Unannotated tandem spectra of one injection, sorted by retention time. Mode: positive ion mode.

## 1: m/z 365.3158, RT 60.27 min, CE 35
m/z	348.3409
abundance	1.00

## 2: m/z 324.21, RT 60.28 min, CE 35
m/z	268.1171	212.1161
abundance	1.00	0.03

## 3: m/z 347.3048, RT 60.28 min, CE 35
m/z	330.2979	320.3522	319.3579	313.0356	217.0867	154.0604
abundance	1.00	0.05	0.06	0.03	0.03	0.04

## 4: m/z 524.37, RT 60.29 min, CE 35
m/z	507.1322	506.4197	464.2452	343.1016	341.6965	339.2998	184.1425
abundance	0.03	1.00	0.03	0.03	0.02	0.03	0.09

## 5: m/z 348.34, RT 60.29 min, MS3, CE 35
m/z	331.3312	320.3845	289.2722	260.2660	259.3481	218.2486	157.1247
abundance	1.00	0.02	0.04	0.03	0.03	0.03	0.02

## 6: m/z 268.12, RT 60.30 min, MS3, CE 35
m/z	252.0930	212.0845
abundance	0.06	1.00

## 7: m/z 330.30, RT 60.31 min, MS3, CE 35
m/z	313.2705	312.4542	302.1050	295.2155	288.3456	260.8233	260.0908	259.1639	257.1847	246.3047	241.1468	239.2000	236.4384	232.5861	225.2948	219.1452	217.1619	215.2896	206.1371	190.0896	180.0055	167.9134	149.0912	144.9945	133.2961	131.1073	117.0903	114.0151
abundance	0.27	0.15	0.16	0.19	0.63	0.14	0.32	0.44	0.16	0.16	0.12	0.12	0.25	0.10	0.18	0.21	1.00	0.51	0.25	0.39	0.13	0.46	0.07	0.18	0.12	0.11	0.11	0.22

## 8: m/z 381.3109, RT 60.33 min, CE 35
m/z	364.3928	363.2495	292.2595
abundance	0.25	1.00	0.07

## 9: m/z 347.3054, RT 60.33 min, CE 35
m/z	329.1628	318.8601	313.3387	310.7849	301.2155	295.0231	288.3596	284.1719	281.1642	276.1395	275.1923	267.2139	261.0906	259.1725	250.8499	248.2167	231.2136	217.1253	210.2378	189.0955	175.0121	168.1301	159.1147	154.9096	140.0231	136.9595	133.1002	125.9864
abundance	0.86	0.07	0.09	0.05	0.07	0.08	0.05	0.05	0.10	0.23	0.10	0.10	0.17	1.00	0.21	0.04	0.09	0.05	0.08	0.13	0.08	0.10	0.13	0.10	0.06	0.05	0.17	0.13

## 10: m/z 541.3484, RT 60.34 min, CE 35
m/z	523.3824	505.3732	487.5002	457.4468
abundance	1.00	0.69	0.03	0.03

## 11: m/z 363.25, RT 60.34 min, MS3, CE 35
m/z	346.3973	345.4305	335.5204	292.2816	275.1879	274.2941	257.4052	249.3749	247.1798	229.3353	223.0922	200.9797	163.1308
abundance	1.00	0.37	0.03	0.80	0.09	0.04	0.02	0.04	0.06	0.03	0.02	0.02	0.02

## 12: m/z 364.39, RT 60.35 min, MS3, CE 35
m/z	346.3399	304.1646	294.3040	292.3383	276.2840	266.6773	265.1042	229.2226	211.8829	195.9774	195.1034	189.2464	177.9149
abundance	1.00	0.03	0.07	0.05	0.04	0.04	0.10	0.06	0.03	0.04	0.02	0.04	0.05

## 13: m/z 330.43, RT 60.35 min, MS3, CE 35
m/z	312.4504	302.4020	295.1996	288.4634	260.2999	259.2985	258.3095	246.2545	245.1908	241.1337	239.2193	232.2581	221.0402	217.1107	215.1876	198.9741	187.0410	177.2186	175.0521	173.1778	171.1146	160.1052	154.1092	152.2612	141.9514	135.0283	121.0992	119.1414
abundance	0.50	0.38	0.23	0.21	0.33	0.67	0.50	0.23	0.18	1.00	0.28	0.29	0.21	0.71	0.30	0.25	0.31	0.23	0.22	0.82	0.43	0.22	0.26	0.28	0.21	0.28	0.24	0.18

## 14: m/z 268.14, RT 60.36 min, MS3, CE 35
m/z	252.1445	212.0155
abundance	0.07	1.00

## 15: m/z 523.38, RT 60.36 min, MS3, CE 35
m/z	505.3688	487.3795	469.4403	439.3687
abundance	1.00	0.08	0.06	0.14

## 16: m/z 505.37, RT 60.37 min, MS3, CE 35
m/z	487.3468	469.5481	451.4644	439.4295	427.2947	421.4406	418.3785	393.7168	364.4769	342.4777
abundance	0.32	0.08	0.14	1.00	0.03	0.07	0.02	0.06	0.03	0.04

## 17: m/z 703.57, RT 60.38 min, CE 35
m/z	686.3566	685.3964	657.3365	627.4588	626.5324	625.4064	616.8599	567.3242	559.4726	547.3780	532.3807	379.2607	242.1672
abundance	0.05	1.00	0.08	0.04	0.05	0.15	0.04	0.09	0.15	0.06	0.03	0.03	0.03

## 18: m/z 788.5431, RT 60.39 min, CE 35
m/z	761.0443	746.6296	705.2757	669.8687	603.5699
abundance	0.02	0.04	0.02	0.02	1.00

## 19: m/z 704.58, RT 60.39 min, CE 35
m/z	687.2761	686.3353	685.2867	679.5286	669.2062	654.7201	628.8871	594.4717	585.8536	545.1016	406.2910	340.2737
abundance	0.23	0.98	0.36	1.00	0.11	0.63	0.53	0.20	0.07	0.22	0.32	0.08

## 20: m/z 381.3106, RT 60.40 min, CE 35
m/z	364.3698	363.3015	346.4214	345.3953	292.3397
abundance	0.25	1.00	0.14	0.02	0.04

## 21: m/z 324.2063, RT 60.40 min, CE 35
m/z	268.1313	212.0981
abundance	1.00	0.04

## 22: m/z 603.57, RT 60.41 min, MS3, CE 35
m/z	547.4003	529.6340	352.5560	341.4472	321.2063	319.3315	277.2561	265.3535	245.4172	184.8707	181.0613
abundance	0.09	0.77	0.08	0.20	0.38	0.19	0.35	1.00	0.50	0.16	0.26

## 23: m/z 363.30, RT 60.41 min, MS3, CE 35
m/z	346.3327	345.3084	335.4455	328.3334	292.2535	275.2021	247.1264	175.0855	173.1512
abundance	1.00	0.21	0.04	0.03	0.34	0.08	0.15	0.02	0.04

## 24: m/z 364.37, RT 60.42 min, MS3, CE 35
m/z	346.3849	336.2520	292.1124	274.0129	265.2591	236.1028	229.4829	222.3526	205.3887	196.1799	194.9601	146.8677	135.0520	122.9667
abundance	1.00	0.02	0.03	0.03	0.09	0.02	0.04	0.03	0.07	0.03	0.03	0.03	0.02	0.02

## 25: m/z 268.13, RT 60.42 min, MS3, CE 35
m/z	252.2448	212.0206
abundance	0.06	1.00

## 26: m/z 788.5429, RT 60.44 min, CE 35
m/z	752.5569	715.3184	674.7258	603.5536
abundance	0.04	0.02	0.03	1.00

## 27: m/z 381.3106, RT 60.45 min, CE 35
m/z	364.3659	363.2895	292.2328
abundance	0.23	1.00	0.05

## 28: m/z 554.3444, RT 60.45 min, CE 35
m/z	536.4132	414.4173	371.2923	195.0814	184.0982
abundance	1.00	0.05	0.02	0.02	0.15

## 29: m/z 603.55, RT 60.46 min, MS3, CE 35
m/z	529.4794	319.4534	265.1134	196.9153
abundance	0.20	1.00	0.30	0.26

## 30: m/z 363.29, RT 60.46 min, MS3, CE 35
m/z	346.3526	345.3533	328.3521	292.2829	275.3664	274.0802	257.3013	249.2661	247.1183	229.0654
abundance	1.00	0.45	0.06	0.81	0.07	0.03	0.04	0.07	0.04	0.04

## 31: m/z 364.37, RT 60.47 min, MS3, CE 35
m/z	346.3106	336.3336	321.9096	294.3866	292.2734	265.2539	264.1879	223.2852	178.0240	177.2050	150.1414	120.8315
abundance	1.00	0.10	0.02	0.13	0.06	0.25	0.05	0.04	0.04	0.05	0.12	0.02

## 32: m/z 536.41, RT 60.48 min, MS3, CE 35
m/z	518.2834	516.2482	493.1033	459.1752	424.6132	353.3524	323.1561	279.4857	261.2520	229.2900	219.0849	213.0128	194.8778	180.8876	154.9817
abundance	1.00	0.13	0.05	0.16	0.13	0.08	0.06	0.57	0.39	0.22	0.10	0.54	0.06	0.23	0.14

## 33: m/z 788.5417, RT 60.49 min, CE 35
m/z	603.5818
abundance	1.00

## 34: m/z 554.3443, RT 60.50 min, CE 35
m/z	536.4553	440.2323	413.1229	231.0866	184.0296
abundance	1.00	0.02	0.02	0.05	0.17

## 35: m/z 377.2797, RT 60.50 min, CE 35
m/z	359.2531
abundance	1.00

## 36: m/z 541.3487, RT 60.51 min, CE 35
m/z	523.3630	505.4792	457.5259
abundance	1.00	0.53	0.03

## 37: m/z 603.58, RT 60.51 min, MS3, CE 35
m/z	529.6683	512.6916	341.3942	335.0593	321.5758	319.1020	267.3225	265.2933	263.1111	247.3190	245.2186	201.3732
abundance	0.75	0.16	0.29	0.15	0.15	0.23	0.27	1.00	0.72	0.50	0.42	0.13

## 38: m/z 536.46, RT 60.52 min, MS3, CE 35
m/z	518.4591	508.3996	500.3500	459.2082	441.1899	435.6940	353.2679	339.4150	335.3672	323.5938	279.4229	247.6296	163.0357	160.8503	155.8422
abundance	0.64	0.56	0.15	0.13	0.33	0.47	0.51	0.24	1.00	0.29	0.65	0.18	0.24	0.18	0.17

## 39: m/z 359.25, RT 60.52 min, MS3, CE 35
m/z	342.3217	341.2467	324.2586	255.2617	253.2213	245.2489	243.1062	225.2096	211.0799	207.1415	201.1879	194.4728	184.8359	159.3904	158.7355	142.0322
abundance	0.46	1.00	0.18	0.03	0.41	0.02	0.03	0.07	0.10	0.02	0.02	0.02	0.02	0.02	0.02	0.02

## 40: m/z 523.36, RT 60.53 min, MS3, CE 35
m/z	505.3214	487.5010	469.2161	457.4991	451.3044	439.4060
abundance	1.00	0.14	0.04	0.05	0.02	0.11

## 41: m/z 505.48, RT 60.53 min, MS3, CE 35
m/z	487.3713	469.2701	451.3169	439.4594	423.7066	421.5225	408.3571	373.4929
abundance	0.31	0.27	0.09	1.00	0.02	0.03	0.03	0.02

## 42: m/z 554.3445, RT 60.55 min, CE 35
m/z	536.3758	535.1281	534.1323	501.6002	495.6782	485.3563	414.1467	413.2180	184.0426
abundance	1.00	0.02	0.04	0.02	0.03	0.03	0.02	0.02	0.19

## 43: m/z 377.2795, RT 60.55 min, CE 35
m/z	359.2583
abundance	1.00

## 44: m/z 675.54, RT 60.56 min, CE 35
m/z	657.3166	656.4722	640.0338	356.3771	324.1099
abundance	0.69	1.00	0.17	0.44	0.33

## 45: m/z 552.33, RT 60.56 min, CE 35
m/z	535.2999	534.4138	533.4279	521.1912	517.5273	516.4852	509.5909	463.7025	452.3927	434.3461	412.3541	394.1888	369.9977	341.2999	191.0278	184.0302
abundance	0.05	0.82	0.61	0.02	0.04	0.13	0.03	0.02	0.50	0.10	1.00	0.14	0.02	0.02	0.02	0.13

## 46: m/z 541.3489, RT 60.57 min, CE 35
m/z	523.3176	505.3397	487.4435	440.2552	439.4564
abundance	1.00	0.48	0.05	0.02	0.04

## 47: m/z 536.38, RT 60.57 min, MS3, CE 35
m/z	518.3205	458.9341	449.0311	424.2068	353.3069	341.5253	335.3547	323.6946	317.1974	279.2353	261.2933	243.3167	233.3325	181.0160	159.1447
abundance	0.61	0.16	0.11	0.14	0.70	0.15	0.25	0.12	0.18	1.00	0.11	0.06	0.10	0.19	0.09

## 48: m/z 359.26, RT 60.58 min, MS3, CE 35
m/z	342.3283	341.2605	324.2120	323.4452	314.4048	270.1929	253.1266	245.0435	243.2171	225.2414	211.1607	207.0747	183.1609	149.2195	142.1869
abundance	0.42	1.00	0.19	0.03	0.04	0.09	0.55	0.03	0.03	0.09	0.19	0.04	0.04	0.02	0.04

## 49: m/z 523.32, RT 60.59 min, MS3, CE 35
m/z	505.3225	487.3423	439.4031
abundance	1.00	0.14	0.13

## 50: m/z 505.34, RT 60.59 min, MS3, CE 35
m/z	487.3341	469.3638	451.1059	439.3518	421.4385	403.4713	324.4671	255.2289
abundance	0.30	0.28	0.05	1.00	0.06	0.03	0.02	0.02

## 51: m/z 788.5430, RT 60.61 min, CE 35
m/z	778.5953	757.3931	656.7673	604.6214	603.7922	522.3123	446.1961
abundance	0.09	0.15	0.07	1.00	0.24	0.11	0.05

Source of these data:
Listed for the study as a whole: food metagenome, blank sample
MS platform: LTQ-FT (Thermo Fisher Scientific)
Sample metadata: food: Bread; organism: food metagenome
Title: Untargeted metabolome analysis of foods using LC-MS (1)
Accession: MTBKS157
